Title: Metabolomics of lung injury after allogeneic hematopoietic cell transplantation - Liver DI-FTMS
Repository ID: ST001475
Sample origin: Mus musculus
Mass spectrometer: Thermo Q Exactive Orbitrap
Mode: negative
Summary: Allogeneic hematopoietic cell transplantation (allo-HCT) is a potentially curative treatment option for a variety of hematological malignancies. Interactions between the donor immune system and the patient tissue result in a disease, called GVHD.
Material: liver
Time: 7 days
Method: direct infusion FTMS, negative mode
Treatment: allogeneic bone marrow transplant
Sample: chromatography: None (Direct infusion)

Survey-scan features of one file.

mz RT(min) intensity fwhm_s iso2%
795.543 9.08 1.4e6 194 81
798.553 9.08 1.3e6 194 33
844.564 9.08 1.1e6 194 78
820.564 9.08 1.0e6 194 74
848.560 9.08 1.0e6 194 83
803.570 9.08 1.0e6 194 53
847.557 9.08 1.0e6 194 99
819.543 9.08 9.8e5 194 79
843.543 9.08 9.6e5 194 94
823.557 9.08 9.2e5 194 91
823.574 9.08 9.0e5 194 93
824.560 9.08 8.9e5 194 80
844.546 9.08 8.6e5 194 97
792.533 9.08 8.4e5 194 50
816.533 9.08 8.3e5 194 51
820.546 9.08 8.3e5 194 93
840.533 9.08 7.0e5 194 65
804.573 9.08 6.9e5 194 50
735.583 9.08 6.4e5 189 29
851.570 9.08 6.4e5 194 58
847.574 9.08 6.1e5 194 58
827.570 9.08 5.9e5 194 53
1284.801 9.08 5.4e5 22 27
787.577 9.08 5.3e5 194 26
852.573 9.08 4.7e5 194 51
868.564 9.08 4.7e5 27 54
827.588 9.08 4.5e5 194 100
826.584 9.08 4.3e5 194 102
1350.793 9.08 4.2e5 27 -
900.754 9.08 4.2e5 27 88
799.548 9.08 4.1e5 194 -
803.561 9.08 4.0e5 194 -
1184.807 9.08 4.0e5 27 -
1450.787 9.08 3.9e5 27 -
899.750 9.08 3.9e5 43 -
804.564 9.08 3.6e5 194 56
898.746 9.08 3.6e5 75 -
896.731 9.08 3.4e5 54 94
850.584 9.08 3.3e5 194 88
1250.799 9.08 3.3e5 27 -
